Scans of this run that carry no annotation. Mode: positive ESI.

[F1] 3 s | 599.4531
m/z (Th) | rel. int.
:-: | :-:
201.168 | 0.13
255.200 | 0.18
272.978 | 0.09
301.158 | 0.03
310.988 | 0.04
327.273 | 1.00
329.050 | 0.14
345.151 | 0.20
371.304 | 0.03
437.258 | 0.30
454.965 | 0.47
473.106 | 0.17
477.726 | 0.03
500.823 | 0.06
501.608 | 0.05
512.547 | 0.03
514.212 | 0.05
518.308 | 0.03
526.362 | 0.05
528.237 | 0.03
536.381 | 0.03
539.368 | 0.03
541.430 | 0.02
553.272 | 0.03
554.289 | 0.04
555.267 | 0.07
556.199 | 0.03
561.092 | 0.03
562.235 | 0.04
563.392 | 0.06
568.398 | 0.02
577.011 | 0.02
580.394 | 0.13
581.337 | 0.22
582.354 | 0.16
589.758 | 0.03

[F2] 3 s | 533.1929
m/z (Th) | rel. int.
:-: | :-:
277.029 | 0.10
295.209 | 0.13
308.345 | 0.16
320.146 | 0.12
336.371 | 0.16
339.088 | 0.11
350.371 | 0.13
389.118 | 0.12
405.162 | 0.14
411.160 | 0.18
412.400 | 0.12
429.306 | 0.11
432.252 | 0.16
435.169 | 0.10
436.276 | 0.10
443.102 | 0.12
444.274 | 0.13
445.247 | 0.10
459.714 | 0.14
460.539 | 0.16
461.346 | 0.18
470.255 | 0.15
474.343 | 0.12
486.245 | 0.12
487.380 | 0.22
488.243 | 0.18
489.228 | 0.30
496.352 | 0.16
504.800 | 0.22
509.763 | 0.13
511.362 | 0.19
514.355 | 0.93
515.250 | 1.00
516.068 | 0.20
523.378 | 0.12
524.835 | 0.19

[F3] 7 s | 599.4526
m/z (Th) | rel. int.
:-: | :-:
183.156 | 0.04
201.043 | 0.15
255.135 | 0.15
273.113 | 0.11
287.306 | 0.03
327.209 | 1.00
329.016 | 0.18
345.159 | 0.19
371.239 | 0.03
398.203 | 0.03
402.088 | 0.04
427.329 | 0.03
437.159 | 0.27
455.037 | 0.47
472.325 | 0.04
473.243 | 0.16
482.131 | 0.02
502.435 | 0.03
512.023 | 0.02
513.231 | 0.03
514.765 | 0.03
527.487 | 0.05
528.165 | 0.02
538.356 | 0.02
539.302 | 0.02
553.356 | 0.03
554.293 | 0.04
555.255 | 0.06
562.423 | 0.02
563.334 | 0.08
566.900 | 0.03
577.063 | 0.03
580.309 | 0.14
581.254 | 0.30
582.281 | 0.22
589.198 | 0.02

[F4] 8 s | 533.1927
m/z (Th) | rel. int.
:-: | :-:
252.980 | 0.09
277.097 | 0.10
295.195 | 0.11
299.351 | 0.10
306.703 | 0.12
317.675 | 0.09
335.296 | 0.10
351.106 | 0.09
401.036 | 0.10
413.469 | 0.18
427.118 | 0.12
435.138 | 0.17
441.146 | 0.10
442.802 | 0.15
445.391 | 0.13
448.168 | 0.20
460.687 | 0.11
469.819 | 0.35
472.065 | 0.10
476.293 | 0.17
482.369 | 0.09
483.917 | 0.10
487.147 | 0.37
488.273 | 0.46
488.949 | 0.12
490.301 | 0.09
491.257 | 0.09
500.318 | 0.08
501.350 | 0.28
504.003 | 0.12
505.151 | 0.23
514.328 | 1.00
515.319 | 0.80
516.480 | 0.13
524.489 | 0.31
525.167 | 0.08

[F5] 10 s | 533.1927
m/z (Th) | rel. int.
:-: | :-:
266.204 | 0.08
295.181 | 0.11
333.414 | 0.11
349.932 | 0.11
383.298 | 0.10
413.160 | 0.17
426.397 | 0.16
427.263 | 0.13
429.242 | 0.10
432.177 | 0.11
442.704 | 0.15
445.295 | 0.09
448.016 | 0.09
457.125 | 0.13
458.670 | 0.10
469.762 | 0.34
471.956 | 0.17
473.391 | 0.11
474.420 | 0.22
477.022 | 0.08
479.982 | 0.15
485.923 | 0.12
487.256 | 0.28
488.234 | 0.44
489.119 | 0.26
489.805 | 0.10
497.054 | 0.46
501.419 | 0.24
503.234 | 0.11
504.282 | 0.16
510.095 | 0.12
510.750 | 0.10
514.345 | 0.84
515.396 | 1.00
516.209 | 0.13
524.279 | 0.26

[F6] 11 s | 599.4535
m/z (Th) | rel. int.
:-: | :-:
201.195 | 0.09
255.076 | 0.13
273.118 | 0.10
311.093 | 0.03
327.226 | 1.00
329.092 | 0.16
345.213 | 0.19
384.136 | 0.03
427.352 | 0.02
437.203 | 0.36
455.007 | 0.40
471.967 | 0.03
473.220 | 0.17
487.147 | 0.03
489.599 | 0.04
500.277 | 0.03
501.256 | 0.03
513.312 | 0.04
514.002 | 0.04
518.151 | 0.04
526.468 | 0.03
536.159 | 0.04
544.661 | 0.03
553.974 | 0.04
555.443 | 0.08
556.526 | 0.03
560.068 | 0.03
562.376 | 0.05
563.396 | 0.08
567.207 | 0.03
568.016 | 0.02
577.073 | 0.05
580.486 | 0.14
581.319 | 0.22
582.338 | 0.11
590.377 | 0.03

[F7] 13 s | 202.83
m/z (Th) | rel. int.
:-: | :-:
80.948 | 0.04
95.021 | 0.12
97.888 | 0.05
103.070 | 0.06
104.972 | 0.19
106.917 | 0.18
108.924 | 0.04
111.001 | 0.08
112.943 | 0.13
119.008 | 0.25
120.984 | 0.10
123.051 | 0.10
129.090 | 0.13
131.053 | 0.07
133.125 | 0.26
135.040 | 0.09
143.140 | 0.24
145.098 | 0.12
145.963 | 0.05
147.076 | 0.47
148.042 | 0.04
148.902 | 0.12
154.929 | 0.05
157.109 | 0.52
159.184 | 0.20
161.028 | 1.00
167.873 | 0.08
171.222 | 0.13
174.176 | 0.18
175.088 | 0.61
175.869 | 0.06
184.142 | 0.33
185.086 | 0.89
186.046 | 0.10
188.046 | 0.08
194.044 | 0.13

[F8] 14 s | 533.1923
m/z (Th) | rel. int.
:-: | :-:
339.353 | 0.05
340.841 | 0.08
394.660 | 0.06
413.372 | 0.11
426.168 | 0.06
435.057 | 0.16
442.980 | 0.19
445.831 | 0.07
447.954 | 0.27
448.846 | 0.08
453.391 | 0.09
458.419 | 0.10
461.002 | 0.13
466.061 | 0.09
469.969 | 0.23
471.142 | 0.08
473.167 | 0.11
474.901 | 0.15
479.387 | 0.08
482.294 | 0.05
487.555 | 0.10
488.285 | 0.30
489.308 | 0.09
490.149 | 0.07
495.363 | 0.11
496.998 | 0.31
501.268 | 0.06
504.209 | 0.08
505.862 | 0.05
510.811 | 0.13
511.617 | 0.09
514.258 | 0.61
515.366 | 1.00
517.679 | 0.05
523.655 | 0.09
524.453 | 0.09

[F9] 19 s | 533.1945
m/z (Th) | rel. int.
:-: | :-:
297.172 | 0.09
339.298 | 0.09
346.122 | 0.10
352.821 | 0.11
365.326 | 0.11
369.269 | 0.13
402.125 | 0.09
417.243 | 0.11
425.309 | 0.11
434.960 | 0.23
436.939 | 0.14
443.893 | 0.10
448.009 | 0.21
448.792 | 0.21
459.158 | 0.13
461.006 | 0.21
462.017 | 0.10
469.886 | 0.26
471.146 | 0.14
473.454 | 0.14
474.904 | 0.10
480.946 | 0.19
486.783 | 0.10
488.258 | 0.28
489.338 | 0.15
495.670 | 0.10
496.684 | 0.23
497.424 | 0.18
503.742 | 0.09
506.054 | 0.18
512.514 | 0.09
514.461 | 0.97
515.317 | 1.00
516.507 | 0.09
523.855 | 0.21
524.560 | 0.16

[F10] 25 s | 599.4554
m/z (Th) | rel. int.
:-: | :-:
201.110 | 0.11
254.999 | 0.17
273.158 | 0.04
310.947 | 0.05
327.223 | 1.00
329.132 | 0.14
333.177 | 0.02
345.149 | 0.13
418.957 | 0.03
427.182 | 0.03
436.383 | 0.05
437.275 | 0.19
454.522 | 0.07
455.213 | 0.33
473.210 | 0.14
487.006 | 0.03
501.301 | 0.06
506.451 | 0.03
509.256 | 0.04
513.785 | 0.10
514.909 | 0.10
522.912 | 0.03
526.505 | 0.04
527.215 | 0.04
533.145 | 0.02
536.992 | 0.05
542.309 | 0.03
554.537 | 0.04
555.286 | 0.03
557.180 | 0.03
563.165 | 0.08
567.459 | 0.04
572.044 | 0.03
580.518 | 0.05
581.210 | 0.19
582.130 | 0.15

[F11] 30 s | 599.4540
m/z (Th) | rel. int.
:-: | :-:
201.051 | 0.12
255.181 | 0.17
273.070 | 0.11
311.147 | 0.05
327.247 | 1.00
329.248 | 0.11
345.132 | 0.20
437.086 | 0.26
455.050 | 0.45
463.081 | 0.03
472.171 | 0.03
473.166 | 0.14
509.083 | 0.06
513.976 | 0.15
514.884 | 0.18
519.085 | 0.04
527.027 | 0.04
534.963 | 0.03
535.755 | 0.10
536.955 | 0.12
540.500 | 0.03
549.460 | 0.04
550.684 | 0.06
552.494 | 0.04
553.812 | 0.07
555.186 | 0.07
561.113 | 0.09
563.100 | 0.12
567.420 | 0.06
571.255 | 0.03
575.364 | 0.04
576.293 | 0.04
577.743 | 0.03
580.348 | 0.14
581.232 | 0.35
582.244 | 0.12

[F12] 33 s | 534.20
m/z (Th) | rel. int.
:-: | :-:
199.785 | 0.17
263.137 | 0.28
387.102 | 0.18
435.920 | 0.42
436.762 | 0.15
442.802 | 0.19
447.504 | 0.20
448.756 | 0.63
449.912 | 0.33
452.129 | 0.20
457.969 | 0.22
460.397 | 0.16
470.965 | 0.60
471.994 | 0.28
473.396 | 0.20
474.445 | 0.35
480.811 | 0.17
487.938 | 0.37
488.842 | 0.17
489.468 | 0.46
490.543 | 0.37
493.917 | 0.17
495.980 | 0.21
497.422 | 0.30
498.090 | 0.33
498.727 | 0.20
501.916 | 0.44
503.009 | 0.22
506.287 | 0.16
508.939 | 0.21
511.969 | 0.44
515.462 | 0.73
516.272 | 1.00
517.193 | 0.31
518.972 | 0.26
525.118 | 0.29

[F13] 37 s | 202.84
m/z (Th) | rel. int.
:-: | :-:
80.940 | 0.04
83.980 | 0.03
88.971 | 0.02
90.010 | 0.04
90.866 | 0.04
94.093 | 0.02
94.986 | 0.31
96.983 | 0.05
106.958 | 0.08
108.924 | 0.12
110.915 | 0.04
117.027 | 0.02
119.059 | 0.14
121.146 | 0.12
129.078 | 0.31
131.023 | 0.10
133.053 | 0.37
135.015 | 0.05
139.124 | 0.03
141.998 | 0.02
143.156 | 0.20
147.138 | 0.56
149.171 | 0.02
157.060 | 0.40
159.080 | 0.18
161.025 | 1.00
167.194 | 0.08
168.156 | 0.02
170.122 | 0.02
173.133 | 0.16
174.127 | 0.02
175.071 | 0.67
176.075 | 0.03
185.151 | 0.50
187.027 | 0.10

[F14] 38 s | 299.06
m/z (Th) | rel. int.
:-: | :-:
149.154 | 0.19
151.953 | 0.10
155.039 | 0.10
159.019 | 0.34
163.122 | 0.13
164.986 | 0.08
170.098 | 0.12
185.008 | 0.38
187.080 | 0.09
195.032 | 0.11
197.196 | 0.08
198.987 | 0.28
209.215 | 0.20
211.021 | 0.34
213.159 | 0.25
214.049 | 0.12
225.155 | 0.26
226.893 | 0.12
235.941 | 0.27
236.884 | 0.12
239.232 | 0.09
243.215 | 0.15
247.206 | 0.13
252.934 | 0.24
255.154 | 0.15
256.964 | 0.19
262.307 | 0.13
263.252 | 0.11
267.209 | 0.12
269.298 | 0.08
271.190 | 0.34
280.226 | 0.33
281.126 | 1.00
282.233 | 0.24
283.099 | 0.76
290.037 | 0.18

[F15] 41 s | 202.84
m/z (Th) | rel. int.
:-: | :-:
74.959 | 0.03
81.082 | 0.05
82.049 | 0.04
88.977 | 0.07
93.096 | 0.04
95.009 | 0.11
103.954 | 0.07
105.076 | 0.28
107.099 | 0.08
108.937 | 0.19
110.997 | 0.11
117.100 | 0.05
118.967 | 0.13
121.020 | 0.26
123.139 | 0.05
127.940 | 0.07
129.054 | 0.41
130.044 | 0.09
131.132 | 0.11
133.028 | 0.39
142.991 | 0.45
145.024 | 0.08
146.069 | 0.04
147.132 | 0.68
157.000 | 0.61
159.160 | 0.21
161.102 | 0.84
171.218 | 0.04
173.105 | 0.09
174.023 | 0.10
175.103 | 0.65
184.146 | 0.38
185.111 | 1.00
187.112 | 0.17
188.146 | 0.25
194.247 | 0.18

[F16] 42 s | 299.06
m/z (Th) | rel. int.
:-: | :-:
95.021 | 0.09
103.028 | 0.10
108.992 | 0.11
143.032 | 0.07
155.064 | 0.17
159.149 | 0.14
163.106 | 0.11
164.951 | 0.15
167.042 | 0.08
170.058 | 0.20
178.155 | 0.07
185.087 | 0.13
186.149 | 0.07
187.162 | 0.08
198.988 | 0.20
209.205 | 0.10
211.055 | 0.35
214.178 | 0.15
215.231 | 0.07
225.052 | 0.14
227.181 | 0.10
229.072 | 0.12
241.165 | 0.11
243.243 | 0.15
247.261 | 0.10
255.042 | 0.10
255.990 | 0.07
257.088 | 0.12
263.091 | 0.15
268.209 | 0.19
271.120 | 0.32
280.221 | 0.38
281.193 | 1.00
282.293 | 0.27
283.036 | 0.64
289.970 | 0.07

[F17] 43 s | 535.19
m/z (Th) | rel. int.
:-: | :-:
278.912 | 0.10
371.082 | 0.28
388.018 | 0.11
398.920 | 0.13
437.226 | 0.10
438.077 | 0.15
445.026 | 0.11
446.835 | 0.11
447.544 | 0.13
449.794 | 0.42
450.977 | 0.29
454.913 | 0.11
462.453 | 0.12
463.502 | 0.17
471.431 | 0.18
472.083 | 0.48
474.787 | 0.16
477.036 | 0.16
485.525 | 0.12
488.398 | 0.29
489.965 | 0.12
491.156 | 0.30
492.295 | 0.11
498.899 | 0.40
502.809 | 0.13
503.415 | 0.13
508.101 | 0.10
511.424 | 0.10
513.203 | 0.12
515.617 | 0.12
516.360 | 0.23
517.114 | 1.00
518.051 | 0.26
520.101 | 0.12
524.629 | 0.10
526.051 | 0.37

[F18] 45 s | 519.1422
m/z (Th) | rel. int.
:-: | :-:
281.103 | 1.00
298.755 | 0.51
337.107 | 0.10
341.147 | 0.10
357.116 | 0.14
369.342 | 0.09
378.796 | 0.09
399.085 | 0.13
413.040 | 0.10
415.107 | 0.19
418.085 | 0.12
420.713 | 0.23
429.172 | 0.11
429.816 | 0.16
430.492 | 0.16
433.798 | 0.50
434.802 | 0.28
446.500 | 0.11
447.166 | 0.26
455.860 | 0.76
457.182 | 0.30
472.283 | 0.12
473.278 | 0.21
474.766 | 0.31
476.806 | 0.12
481.257 | 0.16
482.729 | 0.36
486.904 | 0.21
487.795 | 0.20
491.187 | 0.11
500.307 | 0.54
501.218 | 0.63
502.019 | 0.19
503.012 | 0.94
509.342 | 0.14
510.071 | 0.20

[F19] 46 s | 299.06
m/z (Th) | rel. int.
:-: | :-:
95.124 | 0.06
122.986 | 0.09
134.907 | 0.09
145.073 | 0.10
152.063 | 0.14
159.016 | 0.11
163.053 | 0.13
164.983 | 0.07
169.067 | 0.11
170.054 | 0.15
177.068 | 0.09
180.880 | 0.07
185.155 | 0.20
199.093 | 0.11
209.201 | 0.13
210.213 | 0.07
210.976 | 0.18
212.972 | 0.15
213.995 | 0.28
225.159 | 0.13
227.019 | 0.13
228.999 | 0.14
233.197 | 0.06
240.955 | 0.07
243.082 | 0.12
250.957 | 0.06
252.852 | 0.22
254.321 | 0.07
257.144 | 0.23
263.127 | 0.11
268.124 | 0.08
271.019 | 0.24
281.103 | 1.00
281.893 | 0.14
283.024 | 0.73
289.156 | 0.09

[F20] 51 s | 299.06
m/z (Th) | rel. int.
:-: | :-:
91.014 | 0.11
121.087 | 0.18
135.024 | 0.22
151.081 | 0.25
154.920 | 0.13
163.088 | 0.17
164.868 | 0.18
170.008 | 0.16
171.181 | 0.17
174.910 | 0.14
185.115 | 0.14
187.194 | 0.10
194.218 | 0.12
199.112 | 0.19
208.974 | 0.15
210.081 | 0.15
210.993 | 0.32
213.024 | 0.10
214.095 | 0.20
215.026 | 0.12
217.067 | 0.10
225.240 | 0.19
227.060 | 0.20
229.089 | 0.10
243.076 | 0.22
253.320 | 0.14
254.969 | 0.12
256.014 | 0.10
257.264 | 0.26
263.032 | 0.10
267.021 | 0.14
269.012 | 0.10
271.196 | 0.25
281.236 | 0.64
282.082 | 0.11
283.171 | 1.00

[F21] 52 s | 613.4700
m/z (Th) | rel. int.
:-: | :-:
214.940 | 0.05
301.028 | 0.04
341.280 | 1.00
343.185 | 0.03
359.161 | 0.02
449.853 | 0.03
451.005 | 0.05
468.761 | 0.07
469.379 | 0.07
487.110 | 0.02
490.917 | 0.03
494.278 | 0.02
496.977 | 0.02
514.969 | 0.03
527.992 | 0.11
528.917 | 0.11
541.338 | 0.02
549.940 | 0.08
550.870 | 0.06
552.820 | 0.04
555.840 | 0.03
564.229 | 0.02
567.155 | 0.04
568.711 | 0.05
569.473 | 0.02
574.663 | 0.03
575.958 | 0.03
576.922 | 0.08
577.923 | 0.05
581.443 | 0.05
582.427 | 0.03
583.279 | 0.02
593.520 | 0.02
594.735 | 0.13
595.440 | 0.12
596.248 | 0.06

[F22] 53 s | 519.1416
m/z (Th) | rel. int.
:-: | :-:
280.983 | 1.00
298.839 | 0.38
355.127 | 0.11
357.175 | 0.08
372.258 | 0.13
385.133 | 0.11
397.214 | 0.11
414.440 | 0.12
419.066 | 0.11
421.046 | 0.18
422.445 | 0.09
428.790 | 0.12
429.808 | 0.12
433.950 | 0.69
434.902 | 0.30
445.270 | 0.12
447.011 | 0.12
455.847 | 0.55
456.859 | 0.21
458.664 | 0.11
472.323 | 0.10
473.411 | 0.21
474.717 | 0.14
475.347 | 0.12
480.949 | 0.12
482.956 | 0.22
486.989 | 0.29
487.784 | 0.27
491.759 | 0.10
497.546 | 0.15
499.119 | 0.14
500.152 | 0.46
501.137 | 0.73
502.974 | 0.71
509.189 | 0.10
509.795 | 0.17

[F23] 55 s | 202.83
m/z (Th) | rel. int.
:-: | :-:
80.988 | 0.09
90.890 | 0.05
95.020 | 0.05
96.991 | 0.08
105.030 | 0.10
109.100 | 0.14
110.984 | 0.19
112.991 | 0.05
118.979 | 0.17
120.868 | 0.12
128.987 | 0.27
129.929 | 0.06
130.905 | 0.08
131.948 | 0.14
132.941 | 0.23
135.151 | 0.05
138.895 | 0.04
141.906 | 0.07
143.127 | 0.25
144.950 | 0.12
146.101 | 0.04
147.109 | 0.61
149.017 | 0.04
156.995 | 0.52
160.087 | 0.05
161.115 | 1.00
167.972 | 0.06
169.954 | 0.03
173.040 | 0.08
175.104 | 0.50
184.203 | 0.23
185.114 | 0.96
186.103 | 0.07
187.021 | 0.06
188.109 | 0.12
193.125 | 0.05

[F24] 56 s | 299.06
m/z (Th) | rel. int.
:-: | :-:
103.005 | 0.09
111.129 | 0.08
116.034 | 0.10
134.959 | 0.11
152.047 | 0.07
155.097 | 0.09
158.951 | 0.25
169.095 | 0.07
170.126 | 0.09
175.138 | 0.09
184.936 | 0.26
199.025 | 0.24
209.033 | 0.13
211.065 | 0.25
212.991 | 0.10
213.953 | 0.15
214.947 | 0.07
227.105 | 0.17
235.974 | 0.14
237.031 | 0.10
239.196 | 0.20
241.187 | 0.14
243.183 | 0.14
247.076 | 0.08
253.214 | 0.12
254.192 | 0.09
255.253 | 0.11
256.177 | 0.12
257.119 | 0.19
261.055 | 0.10
263.175 | 0.11
267.165 | 0.18
269.308 | 0.14
271.159 | 0.47
281.097 | 1.00
283.141 | 0.75

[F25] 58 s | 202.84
m/z (Th) | rel. int.
:-: | :-:
84.921 | 0.03
94.933 | 0.09
98.119 | 0.10
103.141 | 0.04
105.009 | 0.20
107.043 | 0.17
109.074 | 0.11
109.950 | 0.05
110.982 | 0.05
112.967 | 0.06
117.066 | 0.09
118.996 | 0.29
121.058 | 0.21
122.954 | 0.03
127.921 | 0.03
128.958 | 0.37
130.111 | 0.31
130.862 | 0.07
133.100 | 0.36
145.125 | 0.07
145.941 | 0.11
146.981 | 0.84
148.987 | 0.05
157.115 | 0.73
158.959 | 0.17
159.952 | 0.05
161.088 | 1.00
164.952 | 0.06
170.901 | 0.04
173.849 | 0.06
175.107 | 0.88
184.153 | 0.64
184.984 | 0.91
186.995 | 0.04
188.158 | 0.21
194.006 | 0.04

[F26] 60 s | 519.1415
m/z (Th) | rel. int.
:-: | :-:
210.929 | 0.09
223.260 | 0.15
281.104 | 1.00
294.158 | 0.09
298.839 | 0.37
310.030 | 0.10
317.210 | 0.11
355.184 | 0.09
372.356 | 0.12
385.151 | 0.10
393.165 | 0.15
403.098 | 0.11
415.155 | 0.34
421.073 | 0.18
428.940 | 0.12
431.466 | 0.22
433.863 | 0.46
434.896 | 0.35
442.987 | 0.12
446.381 | 0.18
447.253 | 0.08
453.368 | 0.14
455.833 | 0.55
459.104 | 0.10
462.462 | 0.15
472.281 | 0.17
473.181 | 0.44
473.869 | 0.08
474.941 | 0.20
483.294 | 0.28
487.756 | 0.09
488.429 | 0.08
496.533 | 0.18
501.281 | 0.94
502.881 | 0.87
510.052 | 0.24

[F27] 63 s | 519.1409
m/z (Th) | rel. int.
:-: | :-:
222.898 | 0.05
280.998 | 1.00
298.253 | 0.10
298.865 | 0.18
357.101 | 0.06
370.842 | 0.09
385.366 | 0.05
398.363 | 0.07
405.137 | 0.04
421.244 | 0.05
429.098 | 0.08
433.901 | 0.18
434.854 | 0.13
437.177 | 0.05
446.995 | 0.09
448.442 | 0.04
452.733 | 0.04
455.817 | 0.22
458.425 | 0.06
462.801 | 0.05
469.777 | 0.04
472.167 | 0.11
473.374 | 0.07
474.260 | 0.08
475.332 | 0.05
476.785 | 0.07
481.048 | 0.08
482.339 | 0.06
482.972 | 0.13
487.511 | 0.11
500.578 | 0.18
501.321 | 0.13
502.468 | 0.20
503.195 | 0.32
509.787 | 0.09
511.290 | 0.05

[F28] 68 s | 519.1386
m/z (Th) | rel. int.
:-: | :-:
263.048 | 0.09
281.123 | 1.00
298.943 | 0.33
323.238 | 0.07
371.204 | 0.13
373.108 | 0.08
385.294 | 0.10
414.808 | 0.12
419.228 | 0.07
420.988 | 0.08
433.251 | 0.11
433.932 | 0.39
434.962 | 0.17
444.152 | 0.08
445.342 | 0.11
449.145 | 0.08
455.685 | 0.22
456.657 | 0.07
459.055 | 0.07
461.661 | 0.15
466.400 | 0.12
472.484 | 0.10
473.355 | 0.10
474.662 | 0.19
475.484 | 0.07
480.926 | 0.12
482.815 | 0.22
483.848 | 0.10
487.801 | 0.20
491.148 | 0.07
499.544 | 0.13
500.520 | 0.37
501.221 | 0.45
502.445 | 0.07
503.050 | 0.32
510.045 | 0.10

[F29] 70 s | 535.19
m/z (Th) | rel. int.
:-: | :-:
295.935 | 0.26
344.827 | 0.14
359.310 | 0.14
369.147 | 0.20
371.211 | 0.42
393.305 | 0.12
407.135 | 0.14
409.327 | 0.11
418.328 | 0.14
419.313 | 0.12
429.387 | 0.15
437.088 | 0.14
443.476 | 0.12
447.220 | 0.19
449.742 | 0.67
450.746 | 0.61
452.417 | 0.14
456.503 | 0.13
459.397 | 0.13
463.675 | 0.22
469.796 | 0.12
471.819 | 0.52
475.151 | 0.12
476.741 | 0.14
482.233 | 0.24
488.398 | 0.13
491.281 | 0.36
492.258 | 0.21
499.265 | 0.14
503.277 | 0.43
506.703 | 0.23
513.148 | 0.13
516.348 | 0.74
517.028 | 1.00
518.048 | 0.26
519.587 | 0.18

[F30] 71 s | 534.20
m/z (Th) | rel. int.
:-: | :-:
366.173 | 0.14
387.160 | 0.20
419.008 | 0.22
433.119 | 0.14
436.108 | 0.11
436.824 | 0.16
441.839 | 0.12
444.027 | 0.20
445.137 | 0.17
448.921 | 1.00
449.826 | 0.31
457.913 | 0.16
461.991 | 0.15
467.698 | 0.10
470.318 | 0.17
470.976 | 0.39
471.910 | 0.32
475.407 | 0.10
477.340 | 0.12
483.223 | 0.12
487.864 | 0.13
489.096 | 0.12
490.464 | 0.11
491.406 | 0.13
496.152 | 0.29
497.760 | 0.30
502.353 | 0.33
503.395 | 0.28
506.710 | 0.15
515.251 | 0.57
516.235 | 0.83
517.124 | 0.36
518.984 | 0.25
520.158 | 0.14
524.156 | 0.17
525.111 | 0.21

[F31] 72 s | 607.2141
m/z (Th) | rel. int.
:-: | :-:
295.030 | 0.17
323.299 | 0.15
351.299 | 0.13
442.931 | 0.13
463.359 | 0.14
486.946 | 0.15
505.449 | 0.13
506.731 | 0.18
514.112 | 0.13
517.052 | 0.16
519.266 | 0.16
521.316 | 0.30
521.933 | 1.00
522.954 | 0.50
527.151 | 0.17
534.915 | 0.16
535.900 | 0.14
539.724 | 0.13
540.710 | 0.16
542.042 | 0.15
543.816 | 0.61
544.637 | 0.14
548.778 | 0.17
555.967 | 0.17
560.929 | 0.18
561.976 | 0.25
562.752 | 0.29
570.799 | 0.26
571.631 | 0.20
574.961 | 0.15
576.930 | 0.21
587.608 | 0.18
588.234 | 0.25
588.854 | 0.80
589.730 | 0.60
597.332 | 0.13

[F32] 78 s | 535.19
m/z (Th) | rel. int.
:-: | :-:
311.036 | 0.15
349.280 | 0.21
371.078 | 0.63
371.938 | 0.17
386.885 | 0.21
401.333 | 0.23
415.029 | 0.18
437.306 | 0.33
446.546 | 0.22
449.833 | 0.73
450.793 | 0.52
463.551 | 0.33
464.156 | 0.18
470.846 | 0.24
472.046 | 0.78
473.087 | 0.67
476.764 | 0.23
477.696 | 0.30
480.693 | 0.22
483.194 | 0.26
488.388 | 0.30
489.295 | 0.21
490.525 | 0.24
491.663 | 0.25
498.155 | 0.34
499.095 | 0.82
503.210 | 0.78
503.996 | 0.24
506.965 | 0.15
512.671 | 0.89
516.405 | 1.00
517.238 | 0.94
518.080 | 0.17
519.051 | 0.64
525.907 | 0.74
526.810 | 0.19

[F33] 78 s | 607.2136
m/z (Th) | rel. int.
:-: | :-:
295.169 | 0.28
429.061 | 0.16
470.993 | 0.25
492.128 | 0.13
495.148 | 0.24
506.050 | 0.25
517.266 | 0.17
521.245 | 0.41
522.015 | 0.97
522.865 | 0.62
531.026 | 0.23
533.300 | 0.15
538.549 | 0.14
539.603 | 0.13
542.528 | 0.15
543.153 | 0.38
544.150 | 0.72
545.125 | 0.18
546.868 | 0.13
549.189 | 0.32
550.196 | 0.23
558.157 | 0.39
560.745 | 0.17
561.720 | 0.33
562.404 | 0.27
563.307 | 0.44
568.636 | 0.14
571.066 | 0.53
574.958 | 0.40
576.054 | 0.42
580.573 | 0.14
588.471 | 0.95
589.324 | 1.00
590.001 | 0.16
597.227 | 0.18
598.204 | 0.29

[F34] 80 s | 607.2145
m/z (Th) | rel. int.
:-: | :-:
294.948 | 0.18
323.390 | 0.22
351.339 | 0.23
441.430 | 0.15
451.076 | 0.22
470.996 | 0.21
502.615 | 0.17
505.959 | 0.16
509.157 | 0.61
519.047 | 0.20
521.415 | 0.77
522.130 | 0.75
522.987 | 0.63
527.199 | 0.18
534.676 | 0.35
536.435 | 0.15
539.242 | 0.25
540.816 | 0.17
543.897 | 1.00
548.839 | 0.19
560.053 | 0.26
561.023 | 0.30
562.009 | 0.31
562.918 | 0.41
569.341 | 0.17
570.814 | 0.68
571.923 | 0.24
575.099 | 0.30
576.130 | 0.22
579.548 | 0.15
582.937 | 0.14
584.378 | 0.20
587.994 | 0.96
589.042 | 0.99
589.969 | 0.38
598.326 | 0.20

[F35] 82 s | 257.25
m/z (Th) | rel. int.
:-: | :-:
80.982 | 0.10
82.980 | 0.22
85.022 | 0.17
88.944 | 0.73
95.055 | 0.10
96.931 | 0.23
101.013 | 0.15
102.921 | 1.00
107.056 | 0.13
109.060 | 0.12
111.017 | 0.13
116.990 | 0.65
121.030 | 0.13
123.161 | 0.11
125.038 | 0.15
130.964 | 0.29
135.075 | 0.27
139.084 | 0.15
145.097 | 0.29
149.157 | 0.21
153.176 | 0.22
159.005 | 0.44
163.130 | 0.25
173.103 | 0.45
177.215 | 0.21
181.155 | 0.21
187.083 | 0.66
191.094 | 0.18
193.839 | 0.10
195.183 | 0.21
201.187 | 0.56
215.233 | 0.37
221.029 | 0.13
229.180 | 0.15
237.134 | 0.18
239.140 | 0.31

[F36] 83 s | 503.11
m/z (Th) | rel. int.
:-: | :-:
177.078 | 0.05
221.130 | 0.13
265.191 | 0.06
281.131 | 1.00
298.167 | 0.05
298.858 | 0.24
309.240 | 0.02
340.997 | 0.15
352.790 | 0.02
357.098 | 0.03
358.789 | 0.07
369.119 | 0.02
397.193 | 0.02
413.108 | 0.02
415.051 | 0.36
417.879 | 0.08
419.042 | 0.02
439.959 | 0.02
457.252 | 0.02
458.316 | 0.03
459.363 | 0.07
464.892 | 0.03
466.543 | 0.02
471.522 | 0.02
484.302 | 0.07
485.172 | 0.09
486.226 | 0.04
494.319 | 0.02

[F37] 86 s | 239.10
m/z (Th) | rel. int.
:-: | :-:
80.913 | 0.05
82.901 | 0.04
88.955 | 0.28
95.021 | 0.09
107.053 | 0.28
109.053 | 0.09
110.152 | 0.04
116.938 | 0.03
121.126 | 0.05
122.834 | 0.14
131.085 | 0.04
133.074 | 0.75
138.952 | 0.07
141.045 | 0.14
145.095 | 0.23
151.069 | 0.07
157.177 | 0.03
163.161 | 0.03
165.887 | 0.06
174.853 | 0.03
177.078 | 0.15
179.103 | 0.08
180.954 | 0.05
182.049 | 0.09
183.139 | 0.13
193.053 | 0.35
195.175 | 0.06
197.136 | 0.19
203.064 | 0.05
207.254 | 0.05
211.175 | 0.20
221.003 | 1.00
221.886 | 0.03
224.017 | 0.05
225.112 | 0.05
230.248 | 0.09

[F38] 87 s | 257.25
m/z (Th) | rel. int.
:-: | :-:
80.990 | 0.12
82.967 | 0.15
85.039 | 0.23
88.966 | 0.62
95.055 | 0.17
97.042 | 0.17
101.011 | 0.12
103.009 | 1.00
107.010 | 0.09
108.990 | 0.13
116.984 | 0.61
121.120 | 0.13
125.032 | 0.14
131.047 | 0.29
135.089 | 0.25
139.029 | 0.15
149.081 | 0.29
153.128 | 0.25
157.159 | 0.12
159.042 | 0.35
163.118 | 0.35
167.073 | 0.16
173.127 | 0.34
177.104 | 0.19
181.171 | 0.13
187.234 | 0.49
191.168 | 0.14
193.946 | 0.08
195.245 | 0.09
201.192 | 0.62
210.986 | 0.09
215.255 | 0.21
219.199 | 0.12
229.264 | 0.09
237.270 | 0.16
239.054 | 0.39

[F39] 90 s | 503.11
m/z (Th) | rel. int.
:-: | :-:
177.119 | 0.03
221.152 | 0.16
265.135 | 0.04
281.092 | 1.00
298.733 | 0.30
341.053 | 0.09
358.963 | 0.02
415.001 | 0.32
417.909 | 0.06
439.907 | 0.03
459.279 | 0.06
467.237 | 0.04
484.216 | 0.04
485.227 | 0.11

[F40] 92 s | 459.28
m/z (Th) | rel. int.
:-: | :-:
133.029 | 0.32
175.019 | 0.10
177.037 | 1.00
221.179 | 0.26
265.039 | 0.32
267.317 | 0.10
295.181 | 0.85
309.149 | 0.42
311.935 | 0.13
312.885 | 0.10
323.329 | 0.64
325.317 | 0.12
340.916 | 0.17
343.335 | 0.12
353.172 | 0.26
357.216 | 0.21
368.892 | 0.16
371.258 | 0.59
373.960 | 0.64
374.944 | 0.11
387.155 | 0.23
388.021 | 0.14
391.164 | 0.10
395.888 | 0.47
397.070 | 0.13
401.025 | 0.15
413.099 | 0.13
414.327 | 0.17
415.250 | 0.66
422.850 | 0.32
423.728 | 0.22
432.280 | 0.20
440.475 | 0.45
441.378 | 0.52
442.196 | 0.12
449.921 | 0.25

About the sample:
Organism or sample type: Glutamicibacter arilaitensis and Penicillium sp.
Instrument: LTQ FT
Preparation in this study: Cultures on cheese curd medium extracted with butanol:acid or methanol; LC-MS/MS on an LTQ FT instrument.
Sample: medium: cheese curd medium; strain: G. arilaitensis JB182 with Penicillium sp. 12; extract: methanol; method: LTQ FT, LC-MS/MS
Data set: Interkingdom Microbial Interactions from Bayley Hazen Blue Cheese
